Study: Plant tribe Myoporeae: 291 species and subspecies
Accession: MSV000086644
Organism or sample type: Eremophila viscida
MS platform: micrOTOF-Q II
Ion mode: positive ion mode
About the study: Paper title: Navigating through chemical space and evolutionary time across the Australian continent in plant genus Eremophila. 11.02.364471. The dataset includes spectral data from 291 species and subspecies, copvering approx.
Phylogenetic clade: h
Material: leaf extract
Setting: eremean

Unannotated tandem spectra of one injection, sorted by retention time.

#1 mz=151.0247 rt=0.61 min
66.0190: 25.83
68.0163: 5.20
68.9816: 100.00
69.9840: 10.04
70.9818: 4.18
82.0139: 15.84
83.0127: 5.62
84.0116: 6.63
86.9919: 20.26
87.9927: 2.93
88.9888: 3.05
96.9894: 8.97
97.9871: 3.35
98.9928: 4.30
100.0235: 3.29
104.9986: 4.06
110.0091: 34.42
111.0086: 9.63
112.0118: 8.25
128.0189: 25.95
128.0816: 3.95
129.0191: 3.47
130.0202: 3.47
146.0316: 4.24

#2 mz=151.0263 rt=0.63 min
66.0181: 22.40
66.9311: 2.19
67.0197: 4.18
68.0139: 3.04
68.9818: 100.00
69.9827: 12.30
70.9803: 15.47
82.0125: 24.55
84.0094: 4.38
86.9923: 35.23
87.9925: 4.59
88.9913: 3.45
96.9879: 13.51
97.9881: 2.11
100.0242: 8.69
105.0024: 3.16
106.0068: 4.06
110.0090: 51.81
111.0090: 8.81
112.0058: 2.72
128.0181: 26.95
129.0165: 6.86
130.0140: 4.83

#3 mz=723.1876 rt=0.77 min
381.0795: 100.00
381.2639: 1.93
382.0838: 16.50
383.0891: 10.96

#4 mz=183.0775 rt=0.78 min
61.0297: 4.88
69.0333: 100.00
71.0179: 3.96
73.0264: 14.17
81.0350: 11.51
83.0468: 20.12
85.0302: 20.89
87.0400: 11.58
87.0619: 4.88
99.0419: 13.11
111.0419: 6.02
124.9985: 5.18

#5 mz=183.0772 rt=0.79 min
69.0325: 100.00
71.0454: 5.90
73.0271: 6.22
81.0310: 8.12
83.0484: 34.72
85.0273: 29.32
87.0432: 3.23
98.9886: 4.95
99.0461: 6.41
104.1091: 3.93
107.0525: 3.30
111.0730: 3.62
112.0459: 4.57
129.0559: 3.68
164.0650: 3.68

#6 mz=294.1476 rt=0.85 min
68.0629: 10.31
81.0333: 12.41
85.0272: 6.54
86.0963: 46.56
87.0325: 14.97
88.0399: 21.62
97.0303: 18.74
98.0958: 18.96
99.0399: 9.42
100.1068: 8.54
112.0363: 6.54
116.1056: 12.08
127.0389: 18.41
128.1057: 14.53
132.1000: 28.39
143.0547: 11.98
144.0980: 27.17
156.0566: 6.87
161.0655: 20.18
164.1028: 9.75
212.1273: 42.58
230.1411: 100.00
231.1432: 16.74
232.1887: 6.10
258.1337: 53.86
259.1394: 12.63
260.1658: 6.10
276.1484: 30.71

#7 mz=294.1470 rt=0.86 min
69.0355: 5.29
85.0289: 16.14
86.0949: 46.09
87.0310: 7.60
88.0390: 26.71
97.0278: 12.71
98.0984: 7.79
111.0779: 5.75
116.1044: 9.28
127.0407: 14.93
132.1035: 10.94
134.0781: 6.22
143.0588: 11.04
144.1021: 19.76
152.1108: 6.59
161.0690: 17.99
164.1081: 8.16
170.1138: 7.05
194.1093: 6.40
210.1071: 7.70
212.1279: 32.18
230.1380: 100.00
231.1416: 11.97
248.1503: 9.65
258.1339: 35.42
259.0823: 7.05
259.1392: 5.94
276.1477: 21.15

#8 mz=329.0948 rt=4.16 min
79.0529: 6.74
103.0550: 11.89
107.0470: 8.51
125.0569: 4.13
131.0500: 100.00
132.0561: 7.00
135.0450: 17.29
163.0392: 10.88

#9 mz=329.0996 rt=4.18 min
77.0379: 6.81
103.0539: 21.34
107.0504: 13.70
131.0496: 100.00
132.0533: 8.42
135.0434: 26.03
136.0452: 5.44
163.0367: 12.76
181.0559: 6.38
329.0986: 7.06

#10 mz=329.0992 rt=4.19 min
77.0376: 6.17
79.0525: 5.53
103.0540: 13.32
107.0478: 17.00
131.0492: 100.00
135.0445: 29.91
163.0357: 27.91
164.0347: 4.17
181.0387: 6.41

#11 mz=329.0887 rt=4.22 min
77.0371: 4.43
79.0547: 5.42
103.0537: 10.93
107.0472: 16.74
131.0492: 100.00
132.0518: 14.37
135.0461: 41.63
163.0421: 14.44

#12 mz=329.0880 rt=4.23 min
79.0540: 4.29
103.0538: 15.19
107.0471: 16.55
121.0275: 4.90
131.0482: 100.00
132.0529: 9.47
135.0450: 28.27
163.0448: 8.38
164.0387: 5.45
181.0531: 4.70

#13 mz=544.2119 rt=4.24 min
131.0510: 66.89
132.0575: 11.27
135.0460: 20.30
136.0457: 5.58
149.0629: 6.29
163.0399: 38.38
181.0543: 10.86
311.0924: 19.49
312.1135: 7.01
329.1003: 100.00
330.1069: 21.62
331.0945: 5.18

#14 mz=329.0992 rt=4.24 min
103.0561: 16.03
107.0497: 9.43
108.0529: 3.70
131.0481: 100.00
132.0511: 8.63
135.0436: 28.74
136.0510: 7.28
163.0381: 19.91
164.0380: 3.88
167.1082: 3.02
181.0553: 5.43
200.0571: 3.02

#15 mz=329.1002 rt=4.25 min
103.0537: 11.98
107.0503: 20.34
131.0471: 100.00
132.0531: 12.57
135.0430: 50.78
136.0446: 3.61
138.0684: 4.15
163.0391: 21.88
181.0525: 4.21

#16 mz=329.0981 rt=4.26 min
77.0368: 4.76
103.0524: 13.17
107.0536: 10.54
131.0493: 100.00
132.0545: 7.54
135.0459: 28.98
136.0517: 4.76
163.0362: 35.35

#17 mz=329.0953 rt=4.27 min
79.0509: 4.24
103.0535: 10.18
107.0498: 8.24
107.0826: 4.18
109.0240: 3.64
131.0491: 100.00
132.0510: 21.34
135.0431: 33.03
136.0473: 7.88
144.1079: 3.27
147.0546: 3.15
163.0364: 21.40
164.0376: 9.39
329.0999: 3.88

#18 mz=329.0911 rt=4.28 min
78.0613: 3.58
100.0964: 3.36
103.0544: 17.31
107.0488: 10.53
108.0505: 3.09
108.0748: 3.36
131.0495: 100.00
131.0983: 3.36
132.0513: 8.38
135.0436: 26.73
153.0897: 4.52
163.0392: 13.50
164.0491: 2.81
181.0385: 3.92

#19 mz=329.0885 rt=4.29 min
79.0510: 3.57
95.0630: 3.51
102.0584: 4.52
103.0534: 18.55
107.0480: 13.79
131.0496: 100.00
132.0527: 13.13
135.0439: 24.38
163.0372: 22.53
181.0479: 6.54

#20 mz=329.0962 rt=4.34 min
77.0383: 2.91
79.0585: 3.02
85.0349: 3.88
96.0492: 2.71
103.0540: 9.45
107.0492: 15.03
131.0492: 100.00
131.1287: 2.86
132.0515: 8.53
135.0442: 24.48
163.0382: 18.91
181.0519: 3.27
182.0426: 2.50
228.0470: 2.61
329.0995: 4.24

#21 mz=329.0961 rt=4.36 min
77.0386: 2.93
79.0538: 3.20
95.0454: 3.77
103.0558: 8.48
107.0505: 16.75
121.0628: 3.93
131.0483: 100.00
132.0532: 11.57
135.0454: 32.47
149.0671: 3.98
153.0549: 4.29
163.0327: 16.44
164.0374: 4.40
181.0517: 5.18

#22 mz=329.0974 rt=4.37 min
79.0525: 2.95
103.0559: 9.05
107.0507: 9.86
121.0381: 3.05
131.0486: 100.00
132.0520: 9.60
132.0924: 5.94
135.0439: 27.73
136.0498: 3.45
136.0872: 3.15
163.0391: 12.30
164.0508: 2.90
181.0491: 3.56
181.0887: 3.15
197.9595: 3.15

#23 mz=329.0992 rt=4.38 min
77.0385: 3.12
79.0533: 4.82
103.0569: 11.44
107.0501: 11.93
131.0490: 100.00
132.0516: 12.85
135.0443: 31.47
136.0510: 4.82
163.0395: 10.91
164.0482: 4.43
181.0524: 4.97

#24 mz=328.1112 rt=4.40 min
77.0375: 2.38
103.0550: 13.94
107.0491: 13.13
127.0564: 3.14
131.0484: 100.00
132.0513: 6.73
134.0568: 2.18
135.0454: 25.63
149.0596: 3.10
162.0582: 3.55
163.0408: 11.00
164.0428: 2.54
181.0487: 2.74

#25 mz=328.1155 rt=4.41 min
77.0423: 1.74
79.0543: 2.39
85.0265: 3.62
97.0383: 2.87
103.0549: 5.36
107.0497: 10.71
115.0376: 1.84
123.0448: 1.94
127.0616: 2.32
131.0491: 100.00
132.0538: 9.42
134.0635: 2.42
135.0445: 25.66
136.0482: 6.04
163.0388: 14.94
181.0498: 2.05
215.0929: 2.18
249.0508: 1.74
328.1190: 3.45

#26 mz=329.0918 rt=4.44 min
79.0535: 4.17
103.0533: 13.73
107.0513: 5.73
131.0490: 100.00
132.0583: 3.56
134.0651: 2.68
135.0443: 18.30
136.0437: 4.68
153.0501: 3.40
162.0512: 5.81
163.0376: 16.35
181.0609: 2.52

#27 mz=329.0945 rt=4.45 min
77.0373: 3.88
103.0550: 18.88
107.0484: 10.80
125.0708: 3.07
131.0486: 100.00
132.0504: 14.99
134.0579: 5.06
135.0455: 24.84
162.0506: 6.96
163.0422: 14.40
329.0993: 5.60

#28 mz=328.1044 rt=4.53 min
73.0277: 1.89
77.0379: 5.56
85.0305: 2.51
103.0559: 9.69
107.0478: 6.91
108.0456: 2.59
127.0349: 2.35
131.0485: 100.00
132.0498: 11.54
134.1020: 1.89
135.0433: 22.85
136.0455: 2.20
153.0575: 3.05
162.0564: 4.79
163.0363: 8.80
180.0642: 4.21

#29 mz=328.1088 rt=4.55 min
61.0264: 2.23
79.0538: 6.16
83.0849: 2.19
103.0545: 14.44
104.0564: 1.97
107.0472: 9.03
116.0454: 2.12
121.0453: 3.06
131.0497: 100.00
132.0503: 7.64
133.0782: 2.84
135.0440: 26.73
136.0425: 3.44
149.0590: 2.57
153.0676: 1.85
162.0545: 5.03
163.0418: 10.28
164.0445: 4.65
180.0802: 1.97
181.0453: 4.80
181.0737: 2.87

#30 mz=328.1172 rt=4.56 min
79.0531: 3.39
85.0281: 4.97
103.0542: 7.78
107.0484: 6.97
108.0509: 3.78
131.0486: 100.00
132.0509: 10.32
134.0722: 2.31
135.0430: 27.37
149.0532: 2.31
162.0530: 3.66
163.0389: 10.55
179.0304: 2.46
180.0667: 1.93
181.0523: 4.04
198.1355: 1.96
328.1141: 15.75

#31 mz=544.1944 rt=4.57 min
131.0484: 68.70
132.0512: 10.19
135.0420: 15.22
163.0396: 36.21
181.0528: 21.70
311.0960: 23.77
312.0961: 8.85
329.0997: 100.00
330.1042: 19.14
331.1039: 5.25

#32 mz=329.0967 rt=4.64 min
77.0382: 2.27
103.0524: 18.31
107.0495: 12.27
131.0488: 100.00
132.0552: 4.75
135.0437: 39.48
136.0500: 2.49
153.0530: 2.84
163.0406: 15.16
164.0427: 3.56
293.1115: 2.22

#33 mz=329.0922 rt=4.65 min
79.0536: 2.69
85.0239: 2.15
103.0540: 18.38
107.0491: 12.71
131.0490: 100.00
132.0554: 9.13
135.0429: 35.18
136.0440: 4.75
153.0524: 3.49
163.0391: 11.95
164.0397: 5.68
181.0519: 4.80
329.0897: 2.48

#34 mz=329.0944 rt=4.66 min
79.0535: 3.93
86.0317: 2.47
93.0664: 4.14
103.0541: 14.17
107.0513: 16.99
111.0496: 2.67
131.0487: 100.00
131.1100: 3.28
132.0515: 8.78
133.0516: 3.63
135.0440: 46.09
135.0865: 2.47
136.0464: 2.98
163.0366: 18.96
163.1180: 2.47
181.0490: 5.04

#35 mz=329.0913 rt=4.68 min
77.0376: 2.88
79.0539: 3.58
85.0305: 3.84
103.0555: 9.22
107.0479: 16.24
109.0297: 1.81
131.0492: 100.00
132.0523: 13.76
135.0439: 31.64
136.0478: 4.35
139.0439: 2.14
153.0496: 2.10
163.0383: 15.89
181.0492: 6.09
329.0955: 3.73

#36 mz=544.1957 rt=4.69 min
112.0670: 5.87
131.0513: 70.46
132.0602: 5.87
135.0435: 19.29
136.0402: 8.39
147.0432: 4.75
163.0405: 55.37
181.0477: 32.35
266.1454: 5.13
293.0867: 4.75
309.0803: 6.34
311.0907: 41.09
311.1415: 10.35
311.1975: 4.85
311.2514: 5.31
312.0988: 9.32
329.1031: 100.00
330.1087: 31.96
330.2055: 5.69
331.1083: 5.69

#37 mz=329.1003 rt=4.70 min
77.0371: 3.91
103.0542: 17.79
104.0611: 3.09
107.0496: 7.78
131.0493: 100.00
132.0503: 12.51
135.0445: 45.90
136.0451: 3.24
163.0388: 23.96
165.0621: 2.97
181.0479: 3.24
281.2367: 2.27

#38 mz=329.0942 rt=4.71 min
79.0535: 2.67
103.0549: 19.21
107.0505: 13.29
110.0537: 2.28
131.0501: 100.00
132.0524: 8.08
135.0435: 36.57
136.0495: 2.02
163.0387: 19.51
181.0492: 3.78

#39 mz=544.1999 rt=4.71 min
103.0553: 8.42
131.0485: 87.50
132.0546: 15.60
135.0433: 18.85
147.0410: 6.26
163.0376: 39.70
164.0344: 4.42
181.0499: 43.36
182.0598: 6.67
219.1375: 5.42
311.0910: 27.27
312.1009: 10.93
329.1037: 100.00
330.1083: 29.61
331.1044: 7.76

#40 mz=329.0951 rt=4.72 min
79.0512: 5.23
85.0277: 1.49
103.0561: 9.20
107.0487: 13.38
117.0517: 1.55
128.0466: 1.55
131.0488: 100.00
132.0537: 6.16
133.0568: 1.84
135.0443: 35.67
136.0432: 2.39
149.0535: 1.78
153.0598: 2.16
163.0397: 12.79
181.0524: 4.47
304.9842: 1.64

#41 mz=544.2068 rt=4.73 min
103.0557: 4.25
131.0486: 82.28
132.0564: 9.16
135.0432: 30.05
163.0387: 36.99
181.0473: 43.19
182.0564: 4.04
199.0787: 5.33
230.1058: 3.53
304.0008: 3.75
311.0882: 42.46
312.0959: 6.27
329.1027: 100.00
330.1031: 22.64
331.1084: 4.61
347.0888: 4.33

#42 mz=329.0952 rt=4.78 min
77.0371: 2.42
79.0544: 2.43
103.0529: 14.20
107.0499: 11.38
131.0488: 100.00
132.0529: 11.64
135.0436: 32.40
136.0464: 4.20
153.0533: 1.33
163.0398: 15.27
181.0483: 2.30
329.0986: 1.98

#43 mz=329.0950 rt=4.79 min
77.0404: 2.35
79.0534: 3.45
103.0539: 12.94
104.0570: 1.85
107.0489: 10.45
108.0506: 1.66
131.0491: 100.00
132.0520: 9.64
135.0440: 30.74
136.0474: 3.42
149.0634: 1.11
153.0586: 1.16
163.0373: 20.47
164.0421: 1.42
181.0481: 4.16
329.0982: 2.16

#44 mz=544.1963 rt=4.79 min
77.0300: 1.84
131.0498: 56.84
132.0536: 5.84
135.0428: 10.97
136.0432: 2.28
147.0423: 2.86
149.0581: 2.12
163.0382: 34.01
164.0403: 3.84
181.0511: 21.55
181.1183: 1.72
182.0604: 3.13
199.0582: 3.56
241.0983: 2.67
293.0763: 2.21
311.0908: 29.20
311.2064: 1.51
312.0916: 10.08
312.2298: 1.51
329.1023: 100.00
330.1032: 19.58
331.1026: 5.22
331.1437: 1.88
370.0110: 1.57

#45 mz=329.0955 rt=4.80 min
77.0397: 2.53
79.0550: 2.65
103.0544: 14.62
104.0620: 1.11
107.0492: 10.80
131.0490: 100.00
132.0525: 9.72
135.0439: 29.88
136.0483: 2.33
163.0395: 14.61
181.0472: 2.33

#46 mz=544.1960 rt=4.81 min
103.0538: 1.98
119.0545: 1.81
130.9112: 2.35
131.0499: 59.42
132.0529: 6.13
135.0456: 17.99
147.0422: 2.22
149.0558: 2.42
153.0571: 3.10
163.0396: 34.62
164.0420: 7.09
181.0472: 22.67
182.0539: 6.07
199.0529: 2.69
244.0347: 1.70
263.1035: 2.01
288.3067: 2.08
311.0919: 33.91
312.0914: 6.10
312.1480: 3.51
329.1014: 100.00
329.2365: 2.08
330.1027: 19.53
331.1112: 3.10

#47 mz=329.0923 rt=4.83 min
77.0358: 2.42
79.0522: 3.31
95.0476: 1.93
103.0545: 15.82
104.0561: 3.20
107.0489: 14.47
108.0573: 1.25
131.0493: 100.00
132.0534: 9.36
135.0444: 35.96
136.0438: 2.31
149.0506: 1.25
153.0523: 1.44
163.0395: 18.15
164.0415: 2.29
181.0482: 4.63

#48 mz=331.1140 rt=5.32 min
81.0660: 5.51
97.0260: 5.85
103.0526: 23.06
119.0485: 6.07
131.0479: 100.00
132.0526: 10.35
147.0461: 7.31

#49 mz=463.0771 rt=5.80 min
85.0261: 4.75
97.0273: 2.87
127.0372: 3.26
145.0470: 4.64
145.1071: 3.59
163.0371: 4.81
257.0590: 3.65
267.1671: 2.82
287.0554: 100.00
287.1923: 3.04
288.0598: 16.20
303.0501: 42.46
304.0485: 6.74
463.0806: 2.82

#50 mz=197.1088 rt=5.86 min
67.0563: 8.48
77.0376: 11.45
79.0520: 14.62
81.0699: 12.17
91.0552: 53.08
93.0695: 31.40
95.0485: 22.71
105.0695: 77.59
106.0736: 8.18
107.0878: 61.23
108.0887: 6.95
109.0639: 6.54
109.1000: 13.70
117.0645: 7.77
118.0749: 6.34
119.0486: 9.10
119.0836: 11.55
123.0449: 7.67
123.1247: 6.95
125.0891: 6.44
131.0901: 12.99
133.0692: 6.95
133.1013: 100.00
134.1046: 11.55
135.1157: 17.29
151.1052: 12.48
161.0943: 29.96
179.1087: 21.98

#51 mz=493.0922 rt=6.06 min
305.0630: 14.51
313.0223: 6.77
316.6812: 5.48
317.0647: 100.00
318.0734: 17.53
333.0625: 28.49
493.0957: 6.67
